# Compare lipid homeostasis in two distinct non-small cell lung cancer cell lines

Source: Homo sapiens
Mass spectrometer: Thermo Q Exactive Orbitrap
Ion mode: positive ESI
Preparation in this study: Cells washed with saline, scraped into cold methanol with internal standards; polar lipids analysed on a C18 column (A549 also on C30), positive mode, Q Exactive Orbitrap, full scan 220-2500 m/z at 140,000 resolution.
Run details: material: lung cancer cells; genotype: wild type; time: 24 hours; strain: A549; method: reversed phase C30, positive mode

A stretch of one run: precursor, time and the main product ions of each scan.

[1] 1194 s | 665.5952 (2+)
mz	RA
83.0854	0.052
100.1119	1.000
117.1384	0.223
364.3564	0.240
366.3722	0.247
381.3833	0.960
383.3988	0.982
384.3255	0.037
647.6440	0.652

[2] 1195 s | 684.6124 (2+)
mz	RA
100.1122	0.332
105.0698	0.469
117.0699	0.190
131.0854	0.302
356.3006	0.162
382.3877	0.442
383.3893	0.350
384.3259	0.788
384.3930	0.167
385.3288	1.000
386.3417	0.217
401.3519	0.228
402.3553	0.233
648.6393	0.543

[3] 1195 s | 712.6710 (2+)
mz	RA
91.9915	0.044
105.0698	0.490
122.0961	0.046
384.3252	0.106
386.3414	1.000
403.3680	0.115

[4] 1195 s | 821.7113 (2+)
mz	RA
86.0963	0.085
124.9996	0.037
184.0733	1.000
185.0772	0.039

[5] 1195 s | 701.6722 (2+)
mz	RA
105.0697	0.214
117.0698	0.125
122.0962	0.038
131.0854	0.168
145.1009	0.064
173.1324	0.032
187.1476	0.032
355.2993	0.147
367.2976	0.053
384.3255	1.000
387.3447	0.033
401.3518	0.445
665.5967	0.081

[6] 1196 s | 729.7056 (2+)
mz	RA
60.0810	0.086
105.0698	0.684
117.0699	0.070
122.0964	0.101
131.0854	0.062
384.3257	0.280
385.3283	0.094
386.3410	1.000
387.3445	0.429
401.3537	0.112
403.3671	0.131
404.3692	0.063
412.3564	0.137
429.3849	0.062

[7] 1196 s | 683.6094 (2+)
mz	RA
100.1120	0.600
101.1151	0.167
105.0697	0.292
117.0697	0.140
131.0852	0.218
355.3007	0.109
365.3604	0.250
366.3624	0.134
381.3829	0.467
382.3865	0.941
383.3901	0.658
384.3254	0.875
401.3524	0.283
647.6348	1.000

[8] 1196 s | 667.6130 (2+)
mz	RA
100.1120	0.713
101.1153	0.185
105.0698	0.978
117.0697	0.154
117.1385	0.144
131.0855	0.195
381.3827	0.185
382.3869	0.465
383.3932	0.443
384.3264	0.471
384.4019	0.439
385.4055	0.291
386.3410	1.000
649.6512	0.572

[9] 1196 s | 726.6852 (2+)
mz	RA
58.0653	1.000
100.1119	0.169
105.0698	0.217
364.3572	0.112
381.3834	0.509
386.3411	0.557
403.3669	0.114
645.6293	0.327

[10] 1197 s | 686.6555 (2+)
mz	RA
105.0698	0.528
122.0962	0.057
384.3253	0.071
385.3289	0.089
386.3411	1.000
387.3445	0.170
403.3680	0.147

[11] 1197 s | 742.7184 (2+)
mz	RA
58.0653	0.065
74.0964	1.000
105.0700	0.070
384.3250	0.058
386.3419	0.151

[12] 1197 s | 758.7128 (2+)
mz	RA
58.0652	0.061
72.0806	0.072
74.0964	0.600
90.0915	0.058
105.0699	0.564
117.0704	0.097
131.0853	0.110
184.0734	0.351
384.3260	0.758
386.3410	0.200
401.3517	0.315
412.3561	0.060
414.3724	1.000
431.3980	0.213

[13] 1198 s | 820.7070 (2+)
mz	RA
86.0963	0.076
125.0000	0.037
184.0733	1.000
185.0765	0.127

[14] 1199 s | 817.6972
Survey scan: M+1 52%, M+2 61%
mz	RA
86.0963	0.082
124.9996	0.033
184.0732	1.000
185.0768	0.038

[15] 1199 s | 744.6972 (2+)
mz	RA
60.0810	0.143
74.0964	0.173
105.0698	0.516
117.0696	0.095
122.0965	0.081
131.0858	0.147
145.1012	0.077
184.0734	0.115
355.2983	0.094
384.3251	0.852
386.3408	1.000
401.3524	0.360
403.3674	0.269
667.6086	0.088

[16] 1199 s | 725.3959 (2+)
mz	RA
66.3820	0.188
84.2609	0.219
89.3856	0.197
91.3852	0.214
100.1120	0.597
110.0498	0.193
138.2882	0.201
207.8540	0.215
278.3370	0.260
355.5964	0.217
364.3574	0.302
381.3830	1.000
645.6265	0.670
695.0474	0.225

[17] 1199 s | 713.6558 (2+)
mz	RA
105.0698	1.000
106.0730	0.089
117.0696	0.095
122.0965	0.115
131.0848	0.118
355.2987	0.060
384.3257	0.423
386.3410	0.694
387.3442	0.653
401.3530	0.131
403.3667	0.114
404.3722	0.062
414.3722	0.780
431.3970	0.077

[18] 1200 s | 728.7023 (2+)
mz	RA
58.0653	0.033
59.0605	0.035
60.0809	0.129
105.0698	0.380
122.0961	0.058
131.0854	0.046
384.3257	0.210
386.3412	1.000
401.3514	0.075
403.3672	0.155

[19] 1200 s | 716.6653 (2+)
mz	RA
105.0698	0.686
106.0731	0.225
122.0963	0.087
358.3101	0.039
384.3255	0.184
386.3412	0.660
387.3445	1.000
388.3476	0.701
401.3510	0.079
403.3691	0.129
404.3706	0.152
405.3748	0.109

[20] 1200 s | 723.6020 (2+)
mz	RA
61.7470	0.017
74.0964	0.073
87.1756	0.022
91.9978	0.045
100.1126	0.023
118.4596	0.024
120.6550	0.021
121.6288	0.022
174.3440	0.023
444.6109	0.025
723.5983	1.000

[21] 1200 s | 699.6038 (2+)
mz	RA
105.0697	0.847
117.0699	0.187
122.0963	0.141
131.0858	0.208
187.1484	0.090
273.0884	0.089
355.2987	0.179
382.3091	0.352
384.3248	1.000
391.8961	0.090
399.3358	0.268
400.3561	0.222
401.3540	0.367
417.3457	0.166

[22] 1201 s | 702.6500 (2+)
mz	RA
105.0698	0.444
106.0732	0.080
117.0697	0.186
131.0855	0.267
145.1009	0.095
355.2999	0.156
356.3026	0.140
358.3098	0.266
375.3376	0.083
384.3258	0.820
385.3289	1.000
401.3522	0.393
402.3556	0.445
666.6002	0.115

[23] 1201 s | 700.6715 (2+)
mz	RA
105.0698	0.406
122.0963	0.057
384.3280	0.048
385.3292	0.031
386.3412	1.000
403.3680	0.160

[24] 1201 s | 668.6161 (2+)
mz	RA
100.1119	0.303
105.0697	1.000
106.0733	0.217
131.0851	0.193
145.1007	0.117
382.3885	0.144
383.3892	0.152
384.3250	0.221
384.3987	0.172
385.3285	0.403
385.4051	0.169
386.3399	0.519
387.3436	0.773
650.6540	0.285

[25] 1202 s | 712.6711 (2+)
mz	RA
105.0698	0.475
109.1010	0.031
122.0964	0.069
290.6530	0.030
382.3882	0.031
384.3256	0.096
384.4011	0.031
386.3410	1.000
401.3509	0.049
403.3672	0.180

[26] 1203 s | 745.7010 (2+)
mz	RA
60.0809	0.218
105.0698	0.612
131.0854	0.211
184.0735	0.145
355.2982	0.174
384.3261	1.000
385.3268	0.467
386.3405	0.409
387.3448	0.488
401.3526	0.583
402.3552	0.171
403.3646	0.120
404.3707	0.144
668.6115	0.120

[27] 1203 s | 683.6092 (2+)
mz	RA
100.1119	0.660
101.1152	0.159
105.0699	0.291
117.0699	0.143
117.1385	0.153
131.0854	0.218
365.3600	0.208
366.3633	0.189
381.3836	0.463
382.3864	0.991
383.3896	0.684
384.3255	0.906
401.3526	0.312
647.6349	1.000

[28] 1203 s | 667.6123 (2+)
mz	RA
100.1120	0.652
101.1153	0.153
105.0698	1.000
117.1386	0.136
131.0857	0.205
367.3737	0.141
381.3855	0.254
382.3863	0.365
383.3925	0.389
384.3257	0.462
384.4008	0.380
385.4054	0.262
386.3415	0.988
649.6503	0.513

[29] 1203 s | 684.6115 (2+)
mz	RA
100.1120	0.415
105.0696	0.712
117.0697	0.199
131.0856	0.277
356.3028	0.204
382.3864	0.495
383.3896	0.501
384.3251	0.984
384.3918	0.185
385.3289	1.000
386.3398	0.322
401.3525	0.253
402.3561	0.312
648.6389	0.578

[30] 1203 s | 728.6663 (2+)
mz	RA
58.0653	0.040
60.0809	0.146
105.0698	0.495
117.0700	0.052
122.0963	0.068
131.0860	0.099
145.1012	0.042
355.2982	0.070
382.3857	0.035
384.3257	0.568
386.3410	1.000
401.3527	0.256
403.3679	0.195
665.5948	0.049
